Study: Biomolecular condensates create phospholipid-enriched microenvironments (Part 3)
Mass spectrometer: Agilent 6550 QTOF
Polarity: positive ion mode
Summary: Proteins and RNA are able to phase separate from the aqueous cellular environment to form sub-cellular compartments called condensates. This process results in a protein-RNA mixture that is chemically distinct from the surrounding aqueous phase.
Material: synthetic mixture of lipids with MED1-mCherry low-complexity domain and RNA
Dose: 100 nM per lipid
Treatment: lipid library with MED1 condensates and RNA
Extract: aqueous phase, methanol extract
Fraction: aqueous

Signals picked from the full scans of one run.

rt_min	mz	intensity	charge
0.36	299.227	2.4e3	-
0.36	410.402	1.6e3	-
0.36	455.388	1.6e3	-
0.36	424.381	1.5e3	-
0.36	455.427	1.4e3	-
0.36	91.054	1.4e3	-
0.36	429.336	1.3e3	-
0.36	315.307	1.3e3	-
0.36	174.149	1.0e3	-
0.36	332.207	9.8e2	-
0.38	293.173	1.1e3	-
0.38	260.222	1.0e3	-
0.39	139.094	2.6e3	-
0.39	244.156	1.9e3	-
0.39	427.352	1.7e3	-
0.39	100.076	1.6e3	-
0.39	218.174	1.3e3	-
0.39	455.462	1.2e3	-
0.41	124.076	3.3e3	-
0.41	397.339	2.7e3	-
0.41	397.369	2.3e3	-
0.41	188.165	2.0e3	-
0.41	212.171	1.6e3	-
0.41	343.262	1.6e3	-
0.41	310.281	1.5e3	-
0.41	357.278	1.5e3	-
0.41	349.309	1.3e3	-
0.41	246.206	1.2e3	-
0.41	538.552	1.2e3	-
0.41	83.085	1.2e3	-
0.41	314.197	1.2e3	-
0.41	495.412	9.3e2	-
0.42	540.497	1.1e3	-
0.44	379.320	1.9e3	-
0.44	470.454	1.5e3	-
0.44	387.328	1.4e3	-
0.44	444.332	1.2e3	-
0.44	430.317	1.2e3	-
0.44	514.445	1.1e3	-
0.46	199.097	1.9e3	-
0.46	439.414	1.9e3	-
0.46	467.447	1.8e3	-
0.46	484.398	1.8e3	-
0.46	495.449	1.6e3	-
0.46	396.388	1.6e3	-
0.46	260.151	1.6e3	-
0.46	469.403	1.5e3	-
0.46	343.339	1.5e3	-
0.46	552.500	1.4e3	-
0.46	484.470	1.3e3	-
0.47	207.138	1.2e3	-
0.49	225.220	1.7e3	-
0.49	113.096	1.5e3	-
0.49	312.219	1.2e3	-
0.49	282.250	1.1e3	-
0.49	493.460	9.8e2	-
0.51	444.404	1.6e3	-
0.51	436.342	1.6e3	-
0.51	359.297	1.5e3	-
0.51	226.186	1.3e3	-
0.51	481.459	1.2e3	-
0.52	124.078	2.7e3	-
0.59	265.253	5.0e4	-
0.61	433.103	3.2e4	-
0.62	229.097	5.1e4	-
0.62	243.159	2.5e4	-
0.64	308.279	2.8e4	-
0.64	246.171	2.3e4	-
0.67	236.165	3.5e4	-
0.67	239.163	3.2e4	-
0.67	203.106	2.7e4	-
0.71	229.143	2.4e4	-
0.72	168.102	5.1e4	-
0.74	372.078	2.5e4	-
0.77	253.264	3.2e4	-
0.81	143.082	3.3e4	-
0.84	209.189	3.0e4	-
0.85	196.170	4.4e4	-
0.85	280.191	3.4e4	-
0.85	224.165	3.2e4	-
0.85	354.286	3.0e4	-
0.87	322.295	2.7e4	-
0.87	585.430	2.7e4	-
0.90	209.156	4.9e4	-
0.90	208.170	4.3e4	-
0.90	370.259	3.7e4	-
0.90	171.138	3.2e4	-
0.90	308.279	2.5e4	-
0.92	355.285	2.8e4	-
0.92	372.315	2.6e4	-
0.92	346.259	2.4e4	-
0.92	374.290	2.2e4	-
0.94	199.169	3.2e4	-
0.94	360.274	2.3e4	-
0.94	332.243	2.2e4	-
0.95	313.237	3.9e4	-
0.95	651.988	2.8e4	-
0.97	388.306	2.0e4	-
0.97	356.318	2.0e4	-
1.00	339.289	2.8e4	-
